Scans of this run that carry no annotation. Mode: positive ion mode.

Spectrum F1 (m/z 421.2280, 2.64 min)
95.0505 16
98.0464 15
100.0558 16
113.0599 16
115.0659 29
127.0708 100
147.0624 24
167.1033 15
185.0903 35
194.1132 39
195.1018 22
213.1136 20
225.1320 16
226.1081 25
244.1210 47
254.1509 34
255.1608 21
296.1716 22
305.1699 15
337.0989 17
341.1747 27
342.1852 25
353.1692 17
370.6974 19
370.8697 16
396.2159 16
403.2140 16
410.2420 23

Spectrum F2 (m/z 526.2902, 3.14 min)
86.0766 23
95.0698 26
110.0506 18
111.0625 24
142.9361 19
157.1194 19
185.1126 25
204.9433 39
213.1289 20
214.0703 19
222.9685 23
225.0918 22
263.9939 23
264.9897 19
277.1351 20
323.1951 20
326.1395 18
332.2242 19
342.0979 24
347.0316 22
380.1299 19
384.0974 19
412.2654 21
446.2336 21
460.2716 20
512.2831 20
523.2750 24
526.2907 100

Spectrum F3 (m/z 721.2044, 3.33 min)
59.0546 8
101.0546 7
120.0675 7
137.0648 7
167.1035 8
169.9950 8
182.0123 7
187.0679 7
195.0670 7
213.0521 30
226.1172 8
229.1572 8
292.1564 8
294.1120 15
294.1646 7
295.1191 8
351.1320 7
357.1813 9
370.1767 8
372.0947 100
372.1606 8
373.0950 25
374.0937 10
375.0953 8
409.0587 8
535.7307 8
541.9279 8
605.9335 8

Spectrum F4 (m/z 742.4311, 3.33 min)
89.0403 10
101.0566 21
155.0677 17
177.1003 11
183.1389 14
184.0619 11
204.9945 11
211.1314 36
226.1091 17
228.1246 10
235.0342 12
282.2098 15
310.2054 15
312.1520 22
312.2087 10
323.1653 14
331.6736 12
372.0904 12
389.2181 10
392.6850 10
394.0732 100
395.0754 13
406.6779 10
425.2213 10
524.3045 22
528.3276 16
548.2445 9
592.2708 15

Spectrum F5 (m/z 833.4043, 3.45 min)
84.0258 18
116.0544 15
164.0218 14
173.0832 14
207.0892 14
229.1436 100
229.1793 16
230.1464 28
287.1744 21
355.1589 14
357.2063 16
392.2323 16
412.1324 14
421.1934 16
466.2362 14
475.2477 15
475.4889 14
484.2505 16
497.7691 17
542.2568 17
583.3043 27
584.3073 20
614.3304 18
655.0157 17
730.3966 22
767.3094 17
779.4938 14
780.4326 26

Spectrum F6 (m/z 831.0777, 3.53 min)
84.0265 11
86.0766 12
95.1279 10
116.0528 14
154.0173 13
155.0578 15
168.0564 11
204.0823 12
226.1147 21
229.1435 12
268.1119 11
286.1695 100
288.1874 12
312.1520 11
380.2188 13
385.2398 14
428.7169 11
434.1591 10
454.2521 11
470.1845 12
478.5407 11
488.2040 10
514.7605 12
638.3836 10
639.2729 13
688.3357 11
729.9988 10
782.6042 12

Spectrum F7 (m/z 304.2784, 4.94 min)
85.0815 12
88.0570 28
91.0345 10
104.0546 16
118.0781 11
122.0721 14
152.9951 15
167.8400 12
178.1069 15
191.0974 11
199.9058 8
224.2170 7
230.1227 15
242.2325 22
243.0934 14
243.2422 11
256.0314 8
256.2542 100
257.2581 24
259.0142 11
269.1645 9
286.2604 12

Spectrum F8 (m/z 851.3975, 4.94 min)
184.0656 4
208.9672 5
244.2198 5
246.9614 6
248.7705 6
281.1407 5
288.7987 5
308.2508 4
321.1239 4
349.2125 5
356.8959 4
396.1078 6
437.1908 100
438.1942 25
439.1910 7
474.8603 4
498.2213 5
548.6309 4
556.6267 6
577.9130 4
594.9492 4
603.8019 4
607.7552 5
612.8282 4
636.7525 4
689.0454 4
807.9918 14
810.0121 4

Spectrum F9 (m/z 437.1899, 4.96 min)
118.8463 10
129.0844 9
149.0033 9
157.0497 7
164.9167 9
171.0828 9
172.0255 10
179.0607 8
181.0240 10
201.1106 9
221.1022 6
242.9942 9
250.7876 6
271.1348 9
295.6839 8
303.1154 9
304.1148 7
307.8600 5
317.0524 11
321.2930 11
323.2201 6
332.0067 5
338.1127 8
339.2103 6
360.1443 9
431.9543 12
435.1581 6
437.1880 100

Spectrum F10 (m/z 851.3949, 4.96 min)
84.0302 7
134.9872 5
184.0600 8
212.0246 5
286.9571 10
291.9322 6
408.1626 6
429.3255 7
435.8302 6
437.1905 100
437.2546 7
438.1950 20
439.1978 12
451.1435 5
455.2018 5
478.7105 7
487.1462 6
508.8244 5
536.7480 5
554.6306 7
555.9047 6
556.7816 5
564.8882 5
628.8515 5
658.0258 6
686.8295 5
769.9434 5
807.9960 8

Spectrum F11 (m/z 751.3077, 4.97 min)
164.9192 10
186.1581 9
198.8503 11
219.0613 11
239.0837 8
276.0077 8
289.1062 11
304.1460 10
322.2023 8
336.1162 8
337.0989 35
337.1411 11
338.2590 9
349.8852 10
393.4181 8
396.9907 11
430.6827 10
436.6648 8
437.1889 100
437.2512 14
438.1934 45
442.0441 8
458.6779 8
504.6671 8
558.8709 8
566.1126 8
573.1202 13
678.2499 8

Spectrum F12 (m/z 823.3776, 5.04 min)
129.0866 10
175.0292 9
184.0590 7
251.9158 7
264.1295 9
264.2716 9
296.9053 7
297.7966 8
302.9613 11
339.8511 8
352.0339 7
393.1734 9
396.9984 8
409.1751 7
414.9051 7
435.9088 10
437.1913 100
438.1881 29
439.1938 9
440.2043 7
561.0391 8
565.8711 8
581.0231 8
661.0374 7
698.9427 8
720.7791 7
741.0832 8
742.5125 9

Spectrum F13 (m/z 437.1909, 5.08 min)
69.0643 1
85.0101 2
119.0725 2
121.0784 2
128.0565 3
136.0651 2
164.9398 2
169.0374 3
176.0596 2
184.0620 2
187.9365 2
203.0155 2
230.1470 2
235.1533 1
249.0404 2
257.0696 2
259.0879 3
260.0938 2
260.7258 2
260.9826 2
303.1129 10
304.1171 5
377.1516 2
392.8902 2
407.1675 2
412.0074 2
420.8102 1
437.1912 100

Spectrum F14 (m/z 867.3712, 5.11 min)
182.9714 2
237.7824 2
311.2496 2
343.1838 2
370.2613 2
437.1859 4
450.2831 3
452.3820 2
453.1639 100
454.1685 30
455.1647 13
456.1705 4

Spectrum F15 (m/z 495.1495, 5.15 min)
80.9244 10
84.0612 12
86.0805 12
124.9848 26
130.0666 9
131.1687 11
135.1017 14
142.9885 8
160.0939 11
184.0616 100
184.0927 14
185.0652 15
185.1208 11
195.0335 9
225.9918 8
233.0270 12
235.1440 10
243.8380 8
251.0428 12
303.1173 9
311.2437 20
318.2111 9
324.2428 8
381.0569 9
437.1887 61
438.1928 16
439.1969 9
456.1992 10

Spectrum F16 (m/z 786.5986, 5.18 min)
111.0625 11
121.0280 14
123.1038 15
124.9860 13
134.9906 12
146.9681 13
182.8125 14
183.8219 13
184.0609 100
185.0315 14
218.9436 11
249.2411 11
255.1129 15
256.8050 12
269.1286 15
328.8052 14
337.0900 13
432.6901 12
437.1936 13
499.9845 13
504.9977 13
578.2954 14
599.5062 14
605.5444 17
618.0080 13
675.2195 11
730.4880 12
784.5634 11

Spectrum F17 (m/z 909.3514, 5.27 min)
65.0941 8
80.9298 8
104.0911 7
131.0548 6
163.0430 6
184.0673 7
263.0709 6
311.1090 8
311.8528 6
345.1343 7
432.1568 7
437.0304 6
437.1889 100
438.1936 23
439.2088 6
440.1862 7
491.1248 9
491.1736 7
493.1184 7
493.4672 7
495.1520 26
496.1540 11
496.2295 9
509.1249 7
509.1563 10
513.1924 8
598.3531 6
631.5663 8

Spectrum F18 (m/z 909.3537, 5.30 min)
80.9284 7
110.0569 6
121.1461 6
182.0901 8
339.7009 7
412.2383 5
435.0543 6
437.1918 100
438.1914 31
438.2487 6
439.1949 10
440.2027 7
440.6992 6
455.1465 6
463.2146 5
472.1695 6
492.2048 6
493.8954 5
495.1462 37
496.1512 7
497.1385 12
497.1820 7
499.1542 5
515.7804 5
574.8965 6
719.0085 6
754.0081 6
885.4443 6

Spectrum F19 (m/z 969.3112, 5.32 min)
108.1132 8
129.0392 8
187.0217 9
308.8829 9
311.9160 9
360.3820 11
380.2539 9
384.0546 12
437.1877 100
437.2632 11
438.1935 40
439.2026 8
471.1897 13
485.2482 10
495.0494 8
504.0957 11
511.1094 15
553.2504 9
555.1270 10
567.3952 11
569.0727 11
569.1391 12
627.0333 9
715.1069 13
757.2543 9
764.0967 10
809.5880 10
847.3898 9

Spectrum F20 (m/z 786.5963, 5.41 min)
107.9500 13
124.9849 11
136.1052 13
146.9717 14
169.0502 13
184.0617 100
185.0571 21
196.0651 15
207.9626 12
256.8336 11
265.2422 12
313.1636 11
318.9632 11
319.0768 10
370.7353 11
372.8973 11
436.1622 11
437.1922 31
463.9637 14
505.0914 11
514.1429 11
527.0697 12
570.9379 13
605.5506 15
605.6351 11
661.7177 11
684.7471 11
786.5947 46

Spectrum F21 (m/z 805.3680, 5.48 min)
135.0126 9
136.0588 8
164.0064 10
171.9654 10
184.0607 23
216.0848 8
257.2478 7
289.9653 7
290.1853 9
328.9240 7
328.9708 7
346.0913 7
355.9236 7
382.1827 8
391.1538 12
410.3501 9
437.1900 100
437.2527 16
438.1932 30
439.1973 16
440.2151 7
470.9865 8
479.2454 8
484.7444 8
490.0944 8
518.3297 8
683.0364 7
691.2750 7

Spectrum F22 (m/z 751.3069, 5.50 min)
162.0443 9
175.1108 9
184.0645 8
189.0472 7
218.0591 9
262.2396 7
298.7924 7
335.2056 6
336.9512 9
337.0982 45
337.1274 11
338.0979 8
373.1622 7
419.9945 8
437.1872 100
438.1922 37
438.3112 8
441.0374 6
467.5417 6
482.2749 7
518.3163 10
537.0842 9
604.2855 10
611.5198 7
613.5764 7
638.7656 7
669.9865 7
671.0521 8

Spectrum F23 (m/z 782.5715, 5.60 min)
117.0563 13
124.9860 13
128.9377 16
135.1005 18
146.9664 26
164.9857 16
184.0626 100
185.0586 11
204.0989 13
229.1407 11
286.9572 13
339.2836 17
436.2081 13
447.3305 12
448.1255 15
518.3167 11
520.9903 11
533.3272 11
538.8367 11
544.3391 12
550.8452 13
553.1290 11
577.5659 11
632.9712 12
633.0712 12
638.3138 13
737.5975 13
782.5744 16

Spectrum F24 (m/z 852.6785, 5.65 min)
146.9716 14
184.0592 100
185.0620 13
264.2652 11
269.0339 12
296.1180 9
300.1099 10
305.9270 10
339.2101 12
377.1704 13
407.1830 10
410.9303 11
448.0073 11
466.9185 10
503.2968 12
505.9181 10
518.8685 9
524.2619 10
532.0099 12
584.8052 13
614.8818 9
675.0229 15
686.9803 11
744.3284 11
789.5488 12
807.9739 13
808.0193 30
852.6769 17

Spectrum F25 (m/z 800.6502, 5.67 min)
126.0552 13
133.0539 13
158.8888 10
175.0241 11
176.0557 10
184.0615 100
185.0675 12
186.0931 8
193.0785 9
194.9865 11
235.9678 9
255.2241 14
296.9809 10
304.9614 9
335.9413 13
344.8611 9
369.0302 8
371.1548 10
407.1687 17
420.1943 9
505.1720 9
516.6162 8
523.5888 8
545.1584 12
577.7984 8
664.3591 8
760.1948 11
798.6298 8

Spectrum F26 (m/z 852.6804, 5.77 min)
58.9019 12
86.0786 12
132.8821 15
135.0082 11
184.0627 100
185.0641 14
208.8985 10
230.0536 15
277.9634 12
354.0254 11
414.9342 9
437.2013 12
448.7868 9
509.0089 9
526.2446 8
534.2141 12
612.7896 10
713.0519 10
724.4997 9
772.9424 9
782.5529 18
793.0338 12
808.0098 10
808.5994 9
809.0021 16
831.0189 10
850.6874 11
852.6752 12

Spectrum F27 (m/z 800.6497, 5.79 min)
52.9523 15
119.9871 15
124.9772 13
132.9715 14
178.0328 13
184.0608 100
185.0626 18
190.0109 13
207.9829 12
242.1400 17
283.8442 14
412.9928 13
455.8218 14
464.7697 18
467.9250 13
483.8310 14
494.2674 19
509.2556 12
525.3239 12
534.4393 13
552.7509 14
590.9951 13
605.1174 12
621.9174 12
635.5901 13
681.4696 15
799.0239 12
800.6532 22

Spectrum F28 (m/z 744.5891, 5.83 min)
124.9859 12
134.9848 9
138.8652 7
176.0143 8
184.0621 100
185.0178 9
198.8418 12
227.1916 10
278.9515 10
306.1530 7
307.3020 10
312.7730 7
328.0268 7
349.2643 11
371.1601 8
403.8883 7
411.2244 8
432.0987 8
448.9207 9
477.2282 7
490.3453 10
504.6043 8
584.9830 9
602.5419 9
603.5300 10
605.5400 8
635.8696 8
645.0458 9

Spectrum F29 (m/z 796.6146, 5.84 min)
90.9586 14
124.9859 16
134.0901 12
138.8746 15
162.0391 16
165.0494 13
184.0608 100
184.8961 12
194.9919 13
201.0288 14
232.8994 12
265.1287 15
359.0283 14
371.1563 16
397.8622 14
408.7971 12
419.1718 17
462.2608 12
468.0359 17
496.5850 15
523.8886 14
577.5065 17
609.5302 17
610.5220 13
734.5226 14
793.5804 18
794.5614 13
796.6195 21

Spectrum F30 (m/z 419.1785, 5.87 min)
108.0710 13
113.0386 8
120.0718 6
122.9913 16
133.0516 14
133.0837 14
140.1357 9
149.0130 10
184.9692 10
187.1060 13
189.0554 11
198.9904 9
201.0880 5
215.0983 14
216.1375 8
255.9900 8
256.8527 7
285.1045 22
304.9369 5
309.1484 11
313.2022 8
332.2023 12
337.1812 12
346.3171 10
416.4048 8
417.2450 11
419.1773 100

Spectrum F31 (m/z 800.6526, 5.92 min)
98.9647 8
140.0579 7
146.9657 13
158.0077 7
163.9911 10
164.0089 8
165.1515 10
167.0270 6
176.0485 9
180.0088 11
184.0618 100
185.0666 14
194.9918 9
196.8507 8
209.0964 7
215.9533 6
226.9878 7
359.2504 7
396.9467 7
407.1708 10
409.2715 9
411.8938 6
415.1480 7
501.1982 7
556.7341 7
605.5807 7
798.6438 9
800.6474 14

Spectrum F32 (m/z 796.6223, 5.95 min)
86.0776 13
146.9669 10
184.0624 100
194.9838 12
234.9154 16
250.9168 13
266.2437 15
291.2228 10
308.8690 12
310.8567 14
339.2726 10
341.2968 16
362.0256 13
363.0438 10
371.1528 10
373.9423 11
444.3083 12
504.8325 12
519.2629 12
521.2625 10
574.7825 12
603.9340 10
605.5439 14
707.2082 10
733.5038 14
733.6453 11
737.5768 10
796.6306 19

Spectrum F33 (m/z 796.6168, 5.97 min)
80.9280 11
87.0812 13
95.0698 11
134.0625 11
174.7900 10
184.0612 100
185.0676 14
194.9921 18
233.0239 9
254.8208 12
262.1173 11
271.1151 9
350.9420 11
392.8899 12
457.0869 9
461.3426 9
478.1365 10
500.3179 11
514.1565 9
522.5867 15
533.3867 9
564.0712 9
581.7808 10
605.5513 25
706.9860 10
740.4614 9
793.5826 10
794.6129 14

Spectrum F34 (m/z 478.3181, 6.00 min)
141.1496 12
148.0899 9
155.0060 8
156.1243 8
201.0713 9
202.9957 9
280.3315 8
301.1396 18
301.1685 13
302.1284 7
310.3033 10
315.0700 11
329.1966 8
337.0939 11
354.0028 10
362.1960 7
368.1336 9
368.1794 6
369.6953 10
374.1809 10
409.2641 10
419.1724 9
419.2782 11
421.1732 9
434.2549 14
435.2456 8
457.1765 7
478.3177 100

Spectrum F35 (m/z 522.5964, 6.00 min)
113.1127 14
124.9838 19
133.0655 12
168.0205 15
173.0074 20
175.0163 13
176.0541 26
184.0621 30
184.0863 18
185.0316 15
193.0759 18
224.0059 14
226.9343 15
242.2778 31
243.2733 13
246.0627 13
248.0657 15
248.8334 13
258.1002 14
270.3130 13
271.3165 16
293.0272 16
301.1319 19
339.2801 16
341.2981 18
402.1289 12
481.2195 17
522.5910 100

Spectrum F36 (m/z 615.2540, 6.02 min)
201.9886 10
208.8840 8
218.0681 11
232.2085 12
271.9376 12
288.3599 11
291.8373 11
300.1241 14
313.8678 10
335.1298 9
337.0983 100
338.1004 53
339.1030 10
339.1812 11
341.7930 10
344.8872 11
349.2016 12
351.1807 10
365.1341 11
373.1510 11
519.2676 10
555.3616 9
556.1958 13
557.2887 11
580.3389 14
597.4648 10
612.2728 11
613.3111 9

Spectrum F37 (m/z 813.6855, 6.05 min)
133.9360 9
137.1207 10
138.0419 12
144.9565 11
146.9693 12
147.0007 10
172.0985 12
173.0832 10
184.0629 100
184.0997 11
185.0628 10
186.9456 9
197.0295 10
204.0790 14
215.9155 9
264.2703 12
274.0869 11
337.2653 14
419.1773 36
420.1814 12
451.9884 11
476.3865 9
490.1168 10
550.7844 11
627.5215 13
758.5623 12
809.5739 12
811.6143 11

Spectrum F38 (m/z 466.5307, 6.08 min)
104.0019 10
107.0697 9
120.9733 11
136.0171 9
159.8726 9
167.0271 9
171.0204 6
176.0539 11
194.1241 10
216.9332 12
229.1105 6
242.2788 8
242.9477 10
243.2731 10
284.1687 7
291.7317 7
305.9619 7
313.2409 7
322.2343 7
373.1429 7
382.2334 6
406.2891 7
407.3195 7
458.0180 7
463.1975 9
464.3234 8
464.8290 8
466.5313 100

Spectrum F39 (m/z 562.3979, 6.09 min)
80.9262 29
84.9587 24
91.0364 37
134.9849 26
178.1095 22
200.8485 67
208.8723 29
223.0901 41
237.1755 39
256.8144 21
299.3014 26
310.3094 29
317.2010 24
327.3288 21
337.1045 35
394.0333 22
403.0698 30
407.2473 27
419.1779 37
420.1860 26
433.8237 25
437.6871 32
465.7638 27
502.1648 32
505.2164 24
542.2240 36
559.5571 39
562.4037 100

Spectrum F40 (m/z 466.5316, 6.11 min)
66.9749 9
89.0420 26
133.0702 17
164.1202 6
177.0976 12
179.0314 8
182.9819 10
195.1096 12
215.2470 9
242.2680 8
243.9310 7
263.8841 8
271.3083 7
283.1629 18
284.9904 5
293.1222 9
296.7034 5
303.1691 5
312.3620 8
320.1573 8
336.2182 6
338.1017 6
345.1934 8
351.2549 12
438.0824 9
466.5325 100

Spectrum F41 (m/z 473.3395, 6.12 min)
107.0265 5
120.9974 6
133.0722 6
151.0806 7
176.0144 5
222.9655 7
224.9618 6
282.2685 5
289.1265 5
292.0850 3
301.1269 6
305.1488 4
305.2426 4
315.1721 3
327.1275 3
327.1850 3
348.1731 4
361.3148 3
363.1308 3
390.6746 5
419.1720 4
438.9399 4
457.3674 4
471.3795 4
473.3416 100

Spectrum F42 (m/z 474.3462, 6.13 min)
82.9257 35
134.9849 29
138.8864 23
159.1043 31
193.0122 46
233.0087 34
264.1263 53
266.8310 41
271.0922 27
289.2719 23
305.1557 34
306.1636 31
341.2563 26
358.2078 18
371.2369 32
379.0608 32
381.3362 19
430.3280 18
468.5094 15
469.6848 17
474.3440 100

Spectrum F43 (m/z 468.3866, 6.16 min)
89.0403 4
132.9758 4
133.0703 15
149.0129 5
150.1557 4
162.8525 7
163.0403 4
167.0287 4
176.0565 5
177.1053 6
179.0154 4
183.0571 5
184.0564 4
189.9941 4
201.1077 5
215.2440 4
221.1257 4
239.1481 4
242.2761 10
270.3060 4
274.0164 5
294.3080 11
295.2976 4
295.3249 5
305.1799 9
342.9255 3
466.1284 5
466.5314 100

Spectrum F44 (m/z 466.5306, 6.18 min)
81.0496 4
98.9667 5
107.0675 4
154.9958 4
177.0179 6
198.8501 6
214.2417 4
223.0365 11
241.0518 6
243.1676 5
250.9637 5
271.2262 6
279.1141 4
283.1875 4
294.3070 5
294.7409 5
295.3265 5
313.3173 5
325.3498 6
345.2780 5
347.2497 6
353.2732 4
385.1848 6
400.7899 5
432.1275 6
447.1659 7
449.1734 5
466.5319 100

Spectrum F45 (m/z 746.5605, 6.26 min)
83.0669 8
87.0255 6
90.0469 8
117.0497 8
117.0712 9
133.0713 45
145.9850 6
149.1488 7
175.1291 7
177.0983 30
177.1290 6
178.9035 6
184.0613 100
185.0645 10
186.0630 7
213.0619 7
221.1239 8
222.1289 9
247.1956 9
265.2354 7
270.9643 9
283.1674 6
476.1256 7
511.2886 7
547.3340 10
548.3304 10
744.5850 9
746.5536 7

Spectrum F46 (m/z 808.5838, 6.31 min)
124.9861 20
146.9690 36
151.8490 14
161.8977 13
163.1192 13
177.0897 13
184.0613 100
185.0682 14
207.9933 21
245.2184 15
287.0617 16
308.2825 16
337.2639 23
474.3736 13
599.5043 13
603.5234 14
624.5822 13
625.5192 20
626.5178 16
626.7302 14
655.8049 14
665.5674 14
747.5267 13
749.5128 33
750.5161 36
763.5588 13
805.0756 13
808.5783 28

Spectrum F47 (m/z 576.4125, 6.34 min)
104.0871 13
118.0738 12
119.0741 9
134.9943 9
135.0751 10
158.9540 8
172.9787 9
177.0764 12
223.1319 14
228.9512 9
231.1222 10
261.1079 9
265.8579 9
269.0832 10
284.1656 9
291.2206 14
293.9910 12
297.2347 16
337.0866 11
364.1281 10
404.7363 9
415.1932 9
514.7566 12
515.4830 15
537.5732 14
565.1911 9
574.8495 12
576.4156 100

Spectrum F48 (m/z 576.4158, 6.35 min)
97.0458 11
119.0717 14
134.0741 11
158.9740 20
164.9193 13
176.0540 19
217.0768 17
226.0067 11
233.0089 10
242.8394 12
256.8528 10
313.0090 12
314.8370 14
337.1011 15
343.2056 10
384.8967 10
385.7708 10
401.2204 14
447.2716 11
458.2822 14
511.1860 13
519.2493 10
529.3086 11
532.8132 14
557.1243 11
573.4799 14
574.3918 19
576.4109 100

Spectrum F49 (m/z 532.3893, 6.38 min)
113.0429 9
198.8419 8
206.8774 10
227.0988 9
228.8849 10
260.7834 8
273.9671 8
284.2861 11
302.1143 10
325.2676 11
331.0294 9
335.0382 8
349.1939 8
355.2079 8
363.1460 11
387.2049 9
388.7594 7
390.1286 11
390.2385 9
416.2630 7
433.1988 12
439.1607 8
459.3294 10
485.2964 10
497.8664 7
526.1483 8
530.5342 8
532.3922 100

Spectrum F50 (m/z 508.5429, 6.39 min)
133.0712 13
142.0793 9
151.1026 8
159.0216 13
162.0367 10
189.0008 7
202.9615 6
211.0328 8
221.1288 7
234.8392 7
239.1421 7
240.1392 10
254.8653 8
256.2521 8
257.2639 7
284.0515 8
284.3028 11
304.0663 6
323.1379 7
337.1374 7
351.1655 7
392.1888 10
411.1723 8
448.3063 7
469.3058 7
505.3327 6
506.5356 9
508.5417 100

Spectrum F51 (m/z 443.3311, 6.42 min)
61.0159 3
93.0527 2
115.0877 3
125.9748 2
131.1617 2
149.0105 2
172.0254 1
175.0292 1
199.0858 1
231.0645 3
235.1408 2
241.1352 3
242.2293 1
250.0860 3
255.0398 2
261.0177 2
261.1196 4
262.1945 2
271.7832 1
299.8414 3
302.2766 3
307.3195 2
331.7133 2
385.1694 3
409.1711 2
412.3783 3
441.8141 3
443.3299 100

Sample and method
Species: Homo sapiens
Mass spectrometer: maXis
Method: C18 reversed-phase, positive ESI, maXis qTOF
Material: mouth rinse
Data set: Cross Sectional CF Sputum Samples
